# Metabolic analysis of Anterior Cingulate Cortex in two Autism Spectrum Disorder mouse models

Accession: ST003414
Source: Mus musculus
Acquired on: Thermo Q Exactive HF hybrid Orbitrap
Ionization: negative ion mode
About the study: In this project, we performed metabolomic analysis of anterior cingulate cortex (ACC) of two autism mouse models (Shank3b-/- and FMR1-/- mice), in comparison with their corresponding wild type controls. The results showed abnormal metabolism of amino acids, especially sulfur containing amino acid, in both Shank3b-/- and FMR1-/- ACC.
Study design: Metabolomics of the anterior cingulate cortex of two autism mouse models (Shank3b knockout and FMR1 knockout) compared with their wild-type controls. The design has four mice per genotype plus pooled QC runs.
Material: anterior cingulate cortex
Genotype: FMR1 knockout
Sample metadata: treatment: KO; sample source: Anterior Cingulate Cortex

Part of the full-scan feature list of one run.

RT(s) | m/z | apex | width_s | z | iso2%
370 | 285.086 | 2.3e5 | 6 | - | -
371 | 203.033 | 1.4e5 | 3 | - | -
371 | 203.092 | 1.4e5 | 4 | - | -
372 | 403.557 | 4.1e5 | 4 | 2 | -
372 | 236.037 | 2.2e5 | 4 | - | -
372 | 235.038 | 1.4e5 | 4 | - | -
373 | 236.043 | 1.9e5 | 2 | - | -
374 | 116.952 | 2.0e5 | 2 | - | -
375 | 235.909 | 2.6e5 | 15 | - | -
375 | 234.912 | 1.6e5 | 15 | - | -
376 | 317.092 | 1.4e5 | 4 | - | -
376 | 235.041 | 1.6e5 | 6 | - | -
376 | 235.913 | 1.3e5 | 4 | - | -
377 | 235.905 | 2.1e5 | 4 | - | -
377 | 234.908 | 1.3e5 | 4 | - | -
378 | 121.030 | 8.3e5 | 23 | - | -
379 | 404.151 | 2.6e5 | 5 | 1 | -
379 | 116.907 | 1.6e5 | 2 | - | -
380 | 235.988 | 2.0e5 | 31 | - | -
380 | 795.877 | 1.3e5 | 5 | 2 | -
381 | 116.931 | 1.6e5 | 5 | - | -
382 | 116.906 | 1.9e5 | 4 | - | -
382 | 115.898 | 1.2e5 | 7 | - | -
384 | 116.907 | 1.7e5 | 2 | - | -
384 | 101.061 | 5.7e5 | 74 | - | -
384 | 116.951 | 1.6e5 | 2 | - | -
385 | 236.036 | 2.0e5 | 2 | - | -
385 | 686.144 | 1.6e5 | 4 | - | -
385 | 116.907 | 1.8e5 | 2 | - | -
387 | 515.203 | 1.7e5 | 5 | 2 | -
387 | 234.909 | 1.4e5 | 7 | - | -
387 | 234.914 | 1.3e5 | 2 | - | -
388 | 212.003 | 1.9e5 | 4 | - | -
388 | 380.147 | 1.4e5 | 4 | - | -
388 | 234.990 | 1.2e5 | 15 | - | -
389 | 115.944 | 1.2e5 | 5 | - | -
389 | 116.951 | 1.9e5 | 9 | - | -
389 | 235.042 | 1.5e5 | 11 | - | -
391 | 235.906 | 2.2e5 | 6 | - | -
392 | 236.037 | 2.1e5 | 7 | - | -
392 | 235.039 | 1.3e5 | 7 | - | -
392 | 116.952 | 1.9e5 | 2 | - | -
393 | 186.114 | 6.7e5 | 5 | 1 | -
393 | 235.913 | 1.8e5 | 2 | - | -
393 | 255.228 | 1.6e5 | 3 | - | -
393 | 411.128 | 1.2e5 | 4 | - | -
395 | 116.952 | 2.0e5 | 2 | - | -
395 | 115.943 | 1.3e5 | 14 | - | -
395 | 237.978 | 1.4e5 | 20 | - | -
396 | 582.192 | 1.6e5 | 4 | - | -
396 | 234.912 | 1.4e5 | 3 | - | -
396 | 757.827 | 1.2e5 | 4 | 2 | -
397 | 235.038 | 1.2e5 | 5 | - | -
397 | 116.906 | 1.9e5 | 1 | - | -
397 | 236.036 | 1.6e5 | 3 | - | -
397 | 115.898 | 1.2e5 | 1 | - | -
398 | 236.042 | 2.1e5 | 4 | - | -
398 | 235.044 | 1.3e5 | 4 | - | -
398 | 403.179 | 5.5e5 | 5 | 2 | -
399 | 807.367 | 2.8e5 | 5 | 1 | 12
399 | 467.209 | 1.9e5 | 4 | 2 | -
399 | 115.944 | 1.3e5 | 4 | - | -
399 | 235.040 | 1.4e5 | 12 | - | -
399 | 283.258 | 1.2e5 | 2 | - | -
400 | 236.038 | 2.4e5 | 10 | - | -
402 | 665.807 | 1.6e5 | 3 | 2 | -
403 | 116.907 | 1.7e5 | 1 | - | -
403 | 255.228 | 1.6e5 | 10 | - | -
404 | 235.907 | 2.2e5 | 6 | - | -
404 | 234.910 | 1.3e5 | 6 | - | -
405 | 757.828 | 3.0e5 | 4 | 2 | -
407 | 235.988 | 1.6e5 | 22 | - | -
407 | 235.909 | 2.3e5 | 13 | - | -
407 | 234.912 | 1.4e5 | 18 | - | -
408 | 116.906 | 1.9e5 | 7 | - | -
408 | 115.898 | 1.3e5 | 11 | - | -
409 | 171.013 | 3.1e5 | 4 | - | -
410 | 692.340 | 1.6e5 | 5 | 1 | -
411 | 236.042 | 1.7e5 | 4 | - | -
412 | 235.905 | 1.3e5 | 2 | - | -
412 | 116.952 | 1.9e5 | 3 | - | -
412 | 115.944 | 1.3e5 | 4 | - | -
412 | 235.912 | 1.5e5 | 2 | - | -
413 | 507.743 | 1.4e5 | 4 | 2 | -
415 | 115.899 | 1.4e5 | 8 | - | -
415 | 116.906 | 1.9e5 | 8 | - | -
416 | 255.228 | 1.6e5 | 6 | - | -
417 | 134.048 | 3.0e5 | 5 | - | -
417 | 248.080 | 1.6e5 | 5 | - | -
417 | 237.978 | 1.5e5 | 123 | - | -
418 | 129.056 | 6.2e5 | 146 | - | -
418 | 234.909 | 1.2e5 | 2 | - | -
419 | 399.237 | 6.9e5 | 4 | 1 | -
420 | 116.906 | 1.9e5 | 10 | - | -
421 | 273.158 | 1.3e5 | 4 | - | -
421 | 864.655 | 1.2e5 | 2 | - | -
421 | 235.909 | 2.1e5 | 12 | - | -
422 | 235.912 | 1.7e5 | 4 | - | -
422 | 116.907 | 1.5e5 | 4 | - | -
422 | 115.900 | 1.2e5 | 4 | - | -
422 | 115.944 | 1.4e5 | 10 | - | -
422 | 277.066 | 1.2e5 | 5 | - | -
424 | 235.905 | 1.3e5 | 2 | - | -
424 | 757.336 | 1.8e5 | 4 | 2 | -
424 | 235.038 | 1.3e5 | 12 | - | -
424 | 116.951 | 1.8e5 | 4 | - | -
424 | 115.943 | 1.4e5 | 7 | - | -
424 | 236.037 | 1.9e5 | 5 | - | -
425 | 234.911 | 1.3e5 | 7 | - | -
427 | 116.931 | 1.5e5 | 6 | - | -
427 | 235.988 | 1.3e5 | 3 | - | -
427 | 392.074 | 1.2e5 | 4 | - | -
428 | 391.572 | 3.2e5 | 4 | 1 | -
429 | 159.103 | 3.0e5 | 5 | - | -
429 | 116.952 | 1.8e5 | 5 | - | -
429 | 235.912 | 1.5e5 | 3 | - | -
429 | 235.043 | 1.3e5 | 5 | - | -
429 | 236.042 | 1.7e5 | 5 | - | -
429 | 419.709 | 6.6e5 | 4 | 2 | -
429 | 235.987 | 1.3e5 | 8 | - | -
430 | 840.425 | 1.3e5 | 4 | 1 | -
430 | 235.906 | 1.6e5 | 2 | - | -
430 | 235.041 | 1.3e5 | 3 | - | -
430 | 283.258 | 1.3e5 | 6 | - | -
430 | 116.933 | 1.2e5 | 7 | - | -
430 | 115.944 | 1.5e5 | 5 | - | -
432 | 236.043 | 1.5e5 | 2 | - | -
432 | 116.953 | 1.3e5 | 2 | - | -
432 | 236.036 | 1.6e5 | 2 | 1 | -
433 | 201.114 | 2.0e5 | 6 | - | -
433 | 255.228 | 1.6e5 | 10 | - | -
434 | 116.951 | 1.8e5 | 5 | - | -
434 | 235.912 | 1.5e5 | 3 | - | -
434 | 115.944 | 1.5e5 | 4 | - | -
434 | 235.906 | 1.7e5 | 3 | - | -
434 | 297.067 | 1.2e5 | 4 | - | -
435 | 467.162 | 1.4e5 | 4 | - | -
436 | 235.909 | 2.1e5 | 14 | - | -
436 | 116.906 | 1.8e5 | 3 | - | -
436 | 115.898 | 1.5e5 | 5 | - | -
436 | 234.910 | 1.2e5 | 15 | - | -
438 | 236.043 | 1.6e5 | 3 | - | -
438 | 235.905 | 1.3e5 | 2 | - | -
438 | 421.706 | 1.6e5 | 4 | - | -
439 | 497.759 | 1.4e5 | 5 | 2 | -
439 | 323.089 | 7.4e5 | 4 | 1 | -
440 | 115.900 | 1.4e5 | 3 | - | -
441 | 236.036 | 1.6e5 | 7 | - | -
441 | 235.988 | 1.5e5 | 7 | - | -
441 | 115.924 | 1.2e5 | 1 | - | -
443 | 235.913 | 1.4e5 | 4 | - | -
444 | 116.907 | 1.6e5 | 4 | - | -
444 | 235.905 | 1.5e5 | 4 | - | -
445 | 116.951 | 1.8e5 | 2 | - | -
445 | 235.040 | 1.3e5 | 4 | - | -
445 | 116.953 | 1.6e5 | 11 | - | -
445 | 115.944 | 1.4e5 | 11 | - | -
446 | 135.046 | 3.6e5 | 6 | - | -
447 | 115.899 | 1.5e5 | 4 | - | -
447 | 116.906 | 1.7e5 | 4 | - | -
448 | 235.988 | 1.4e5 | 21 | - | -
450 | 236.040 | 2.0e5 | 2 | - | -
450 | 598.807 | 1.6e5 | 5 | 2 | -
451 | 455.099 | 1.8e5 | 5 | - | -
451 | 235.041 | 1.3e5 | 5 | - | -
452 | 206.083 | 1.2e5 | 5 | - | -
452 | 116.951 | 1.7e5 | 4 | - | -
452 | 115.943 | 1.5e5 | 4 | - | -
452 | 236.042 | 1.8e5 | 3 | - | -
453 | 235.912 | 1.7e5 | 3 | - | -
453 | 116.907 | 1.4e5 | 5 | - | -
453 | 115.900 | 1.3e5 | 3 | - | -
454 | 500.205 | 1.8e5 | 4 | 2 | -
454 | 116.906 | 1.7e5 | 7 | - | -
455 | 236.038 | 2.0e5 | 6 | - | -
456 | 255.228 | 1.5e5 | 4 | - | -
456 | 509.274 | 4.5e5 | 4 | 1 | -
456 | 807.363 | 1.8e5 | 4 | 2 | -
456 | 235.039 | 1.3e5 | 1 | - | -
457 | 115.923 | 1.6e5 | 3 | - | -
457 | 742.349 | 1.6e5 | 4 | 3 | -
457 | 1114.026 | 1.5e5 | 4 | 2 | -
457 | 1057.008 | 1.6e5 | 5 | - | -
457 | 115.898 | 1.6e5 | 7 | - | -
457 | 234.912 | 1.2e5 | 14 | - | -
458 | 1056.006 | 2.3e5 | 4 | 2 | -
459 | 116.952 | 1.6e5 | 6 | - | -
459 | 236.042 | 1.7e5 | 5 | - | -
459 | 116.907 | 1.5e5 | 2 | - | -
459 | 115.899 | 1.4e5 | 2 | - | -
459 | 862.280 | 1.2e5 | 7 | 1 | -
460 | 202.109 | 5.8e5 | 4 | 1 | -
461 | 1205.580 | 1.6e5 | 4 | - | -
461 | 115.924 | 1.6e5 | 1 | - | -
462 | 183.005 | 3.0e5 | 5 | - | -
462 | 235.908 | 1.9e5 | 6 | - | -
463 | 255.228 | 1.2e5 | 2 | - | -
464 | 235.987 | 1.4e5 | 10 | - | -
464 | 116.932 | 1.3e5 | 2 | - | -
465 | 115.943 | 1.6e5 | 2 | - | -
466 | 381.215 | 1.6e5 | 5 | - | -
466 | 236.039 | 2.0e5 | 13 | - | -
466 | 116.951 | 1.6e5 | 5 | 1 | -
466 | 255.228 | 1.6e5 | 5 | - | -
466 | 115.944 | 1.6e5 | 4 | - | -
467 | 171.103 | 7.1e5 | 651 | - | -
467 | 1184.287 | 3.5e5 | 4 | 1 | -
467 | 115.923 | 1.2e5 | 1 | - | -
468 | 1184.036 | 3.9e5 | 3 | 1 | -
468 | 1184.537 | 2.6e5 | 3 | - | -
468 | 235.909 | 1.9e5 | 7 | - | -
468 | 1183.534 | 1.4e5 | 3 | - | -
468 | 1183.786 | 2.9e5 | 3 | 1 | -
468 | 121.030 | 1.0e6 | 62 | - | -
468 | 283.258 | 1.3e5 | 2 | - | -
469 | 116.952 | 1.6e5 | 5 | - | -
469 | 234.911 | 1.2e5 | 6 | - | -
472 | 115.898 | 1.6e5 | 5 | - | -
472 | 116.906 | 1.6e5 | 5 | - | -
473 | 121.030 | 1.1e6 | 2 | - | -
473 | 690.544 | 1.3e5 | 5 | - | -
473 | 116.951 | 1.6e5 | 8 | - | -
474 | 920.728 | 2.1e5 | 5 | 3 | -
474 | 236.037 | 1.8e5 | 7 | - | -
474 | 115.943 | 1.6e5 | 1 | - | -
474 | 235.039 | 1.2e5 | 6 | - | -
474 | 698.387 | 2.3e5 | 4 | 1 | -
475 | 806.871 | 2.5e5 | 4 | 2 | -
475 | 235.912 | 1.5e5 | 3 | - | -
475 | 921.730 | 1.3e5 | 4 | - | -
475 | 115.944 | 1.7e5 | 4 | - | -
475 | 116.952 | 1.6e5 | 6 | - | -
475 | 235.988 | 1.3e5 | 4 | - | -
477 | 235.905 | 1.4e5 | 3 | - | -
477 | 599.288 | 7.9e5 | 4 | 2 | -
477 | 115.898 | 1.7e5 | 2 | - | -
477 | 116.905 | 1.6e5 | 2 | - | -
477 | 236.036 | 1.2e5 | 3 | - | -
478 | 115.925 | 1.2e5 | 10 | - | -
479 | 115.899 | 1.8e5 | 2 | - | -
479 | 235.909 | 2.0e5 | 6 | - | -
479 | 116.906 | 1.7e5 | 2 | - | -
481 | 892.959 | 1.7e5 | 4 | 2 | -
482 | 255.228 | 1.6e5 | 8 | - | -
482 | 236.036 | 1.4e5 | 2 | - | -
482 | 115.942 | 1.4e5 | 2 | - | -
483 | 235.042 | 1.3e5 | 6 | - | -
483 | 235.912 | 1.3e5 | 2 | - | -
484 | 236.040 | 2.0e5 | 11 | - | -
484 | 115.944 | 1.8e5 | 3 | 1 | -
484 | 116.952 | 1.7e5 | 3 | - | -
484 | 235.906 | 1.6e5 | 4 | 1 | -
484 | 235.987 | 1.4e5 | 12 | - | -
485 | 236.093 | 6.1e5 | 4 | 1 | -
486 | 255.228 | 1.3e5 | 3 | - | -
486 | 236.036 | 1.4e5 | 5 | - | -
486 | 134.048 | 2.2e5 | 5 | - | -
487 | 506.263 | 2.0e5 | 4 | 1 | -
489 | 115.898 | 1.8e5 | 6 | - | -
489 | 116.906 | 1.7e5 | 7 | - | -
489 | 235.988 | 1.4e5 | 10 | - | -
489 | 121.030 | 6.7e5 | 222 | - | -
489 | 116.931 | 1.6e5 | 2 | - | -
489 | 145.088 | 1.5e5 | 10 | - | -
490 | 115.923 | 1.8e5 | 2 | - | -
490 | 235.040 | 1.4e5 | 9 | - | -
491 | 168.104 | 1.5e5 | 4 | - | -
492 | 236.037 | 1.6e5 | 3 | - | -
492 | 235.906 | 1.5e5 | 2 | - | -
493 | 115.077 | 5.8e5 | 8 | - | -
493 | 116.906 | 1.6e5 | 2 | - | -
494 | 255.089 | 5.8e5 | 5 | 1 | -
494 | 375.132 | 4.4e5 | 4 | 1 | -
494 | 889.405 | 1.6e5 | 5 | - | -
494 | 435.153 | 1.3e5 | 4 | 1 | -
495 | 523.242 | 2.3e5 | 4 | 1 | -
495 | 115.945 | 1.8e5 | 4 | - | -
495 | 236.043 | 1.6e5 | 4 | - | -
495 | 116.953 | 1.5e5 | 5 | - | -
495 | 889.907 | 1.8e5 | 5 | - | -
495 | 116.907 | 1.6e5 | 2 | - | -
496 | 235.988 | 1.4e5 | 7 | - | -
496 | 466.167 | 1.2e5 | 4 | 1 | -
496 | 235.906 | 1.3e5 | 2 | - | -
497 | 115.898 | 2.0e5 | 6 | - | -
497 | 116.906 | 1.8e5 | 3 | - | -
498 | 564.285 | 1.2e6 | 4 | 2 | -
498 | 115.943 | 2.1e5 | 7 | - | -
498 | 116.951 | 1.8e5 | 7 | - | -
499 | 1243.820 | 4.9e5 | 4 | - | -
499 | 710.896 | 3.0e5 | 4 | - | -
499 | 995.858 | 1.4e5 | 3 | - | -
499 | 710.753 | 3.7e5 | 4 | - | -
499 | 829.213 | 2.6e5 | 5 | 3 | -
499 | 1259.052 | 2.4e5 | 4 | - | -
499 | 995.056 | 1.9e5 | 5 | 1 | -
499 | 235.911 | 1.6e5 | 1 | - | -
499 | 1258.051 | 1.4e5 | 5 | - | -
499 | 1244.071 | 1.1e6 | 4 | 2 | -
499 | 710.609 | 3.8e5 | 4 | - | -
499 | 710.466 | 3.0e5 | 3 | - | -
499 | 995.457 | 2.2e5 | 5 | - | -
499 | 711.039 | 1.6e5 | 4 | - | -
500 | 1258.551 | 3.6e5 | 4 | - | -
500 | 1258.301 | 2.9e5 | 3 | 2 | -
500 | 995.256 | 2.4e5 | 4 | - | -
500 | 829.045 | 1.9e5 | 4 | 3 | -
500 | 995.656 | 1.7e5 | 5 | - | -
500 | 710.323 | 1.6e5 | 2 | 1 | -
500 | 680.850 | 1.3e5 | 5 | - | -
500 | 460.177 | 1.7e5 | 9 | 1 | -
501 | 398.267 | 1.2e5 | 4 | 1 | -
501 | 115.899 | 2.1e5 | 4 | - | -
501 | 235.908 | 1.8e5 | 3 | - | -
501 | 116.906 | 1.8e5 | 4 | - | -
502 | 116.931 | 1.5e5 | 15 | - | -
502 | 283.258 | 1.3e5 | 6 | - | -
502 | 115.944 | 2.0e5 | 1 | - | -
502 | 115.923 | 1.8e5 | 13 | - | -
503 | 236.038 | 1.8e5 | 5 | - | -
504 | 235.911 | 1.7e5 | 3 | - | -
504 | 993.017 | 2.4e5 | 5 | 2 | -
504 | 235.040 | 1.4e5 | 11 | - | -
505 | 235.905 | 1.3e5 | 2 | - | -
505 | 994.020 | 1.3e5 | 5 | 2 | -
505 | 1243.571 | 1.2e5 | 5 | - | -
506 | 1243.823 | 3.4e5 | 4 | - | -
506 | 235.909 | 1.8e5 | 18 | - | -
506 | 516.269 | 2.4e5 | 4 | - | -
507 | 116.906 | 1.8e5 | 8 | - | -
508 | 235.988 | 1.2e5 | 3 | - | -
509 | 236.039 | 1.8e5 | 3 | - | -
509 | 746.660 | 1.2e5 | 4 | 3 | -
510 | 236.036 | 1.5e5 | 6 | - | -
510 | 1212.030 | 1.2e5 | 4 | - | -
510 | 614.354 | 2.2e5 | 5 | 1 | -
510 | 792.681 | 1.8e5 | 5 | - | -
511 | 115.900 | 1.9e5 | 2 | - | -
511 | 116.907 | 1.5e5 | 2 | - | -
511 | 792.347 | 1.4e5 | 5 | - | -
511 | 793.015 | 1.4e5 | 4 | - | -
512 | 115.898 | 2.1e5 | 3 | - | -
514 | 236.042 | 1.9e5 | 5 | - | -
514 | 116.952 | 1.7e5 | 5 | - | -
514 | 235.043 | 1.2e5 | 2 | - | -
514 | 160.939 | 2.0e5 | 4 | - | -
514 | 358.199 | 1.7e5 | 4 | - | -
514 | 235.988 | 1.2e5 | 9 | - | -
515 | 817.882 | 1.6e5 | 4 | 2 | -
515 | 115.926 | 1.7e5 | 21 | - | -
515 | 236.037 | 1.6e5 | 2 | - | -
516 | 235.906 | 1.5e5 | 7 | - | -
516 | 486.258 | 1.7e5 | 4 | 1 | -
518 | 173.119 | 2.5e5 | 6 | 1 | -
518 | 746.332 | 1.7e5 | 4 | 3 | -
519 | 1120.002 | 1.2e5 | 4 | 2 | -
520 | 236.040 | 1.8e5 | 8 | - | -
520 | 1245.606 | 3.2e5 | 5 | 2 | -
520 | 793.016 | 3.2e5 | 9 | 1 | -
520 | 1245.355 | 2.6e5 | 4 | 2 | -
521 | 793.348 | 2.0e5 | 4 | - | -
521 | 1283.197 | 1.2e5 | 5 | 1 | -
521 | 115.943 | 2.2e5 | 12 | - | -
521 | 116.951 | 1.8e5 | 3 | - | -
522 | 1190.027 | 1.4e5 | 9 | 1 | -
522 | 215.129 | 3.4e5 | 5 | - | -
523 | 225.008 | 1.5e5 | 4 | - | -
524 | 116.952 | 1.7e5 | 10 | - | -
525 | 236.038 | 1.7e5 | 1 | - | -
526 | 1189.032 | 3.0e5 | 5 | 2 | -
526 | 235.910 | 1.7e5 | 6 | - | -
526 | 792.019 | 5.3e5 | 5 | 3 | -
527 | 1188.532 | 2.2e5 | 5 | 1 | -
527 | 954.472 | 3.3e5 | 4 | 3 | -
527 | 115.899 | 2.2e5 | 4 | - | -
528 | 1307.211 | 1.3e5 | 5 | - | -
528 | 997.169 | 1.7e5 | 4 | - | -
528 | 116.952 | 1.7e5 | 4 | - | -
529 | 878.451 | 1.7e5 | 5 | 2 | -
529 | 458.162 | 2.4e5 | 6 | 1 | -
530 | 997.838 | 2.4e5 | 5 | - | -
530 | 115.943 | 2.2e5 | 1 | - | -
530 | 116.951 | 1.8e5 | 4 | - | -
530 | 998.173 | 1.2e5 | 5 | - | -
530 | 997.504 | 2.9e5 | 4 | 1 | -
530 | 115.898 | 2.4e5 | 2 | - | -
530 | 116.906 | 1.8e5 | 5 | - | -
531 | 115.898 | 2.4e5 | 1 | - | -
532 | 235.910 | 1.7e5 | 2 | - | -
533 | 1302.376 | 1.3e5 | 4 | - | -
533 | 1220.842 | 1.3e5 | 4 | 1 | -
533 | 1221.176 | 1.2e5 | 5 | 1 | -
534 | 236.041 | 1.7e5 | 7 | - | -
535 | 685.337 | 1.3e5 | 4 | 1 | -
536 | 115.945 | 2.1e5 | 5 | - | -
536 | 991.293 | 5.5e5 | 5 | 1 | -
536 | 115.923 | 2.9e5 | 12 | - | -
536 | 126.930 | 1.5e5 | 221 | - | -
537 | 991.694 | 9.2e5 | 5 | 1 | -
537 | 992.095 | 4.3e5 | 5 | - | -
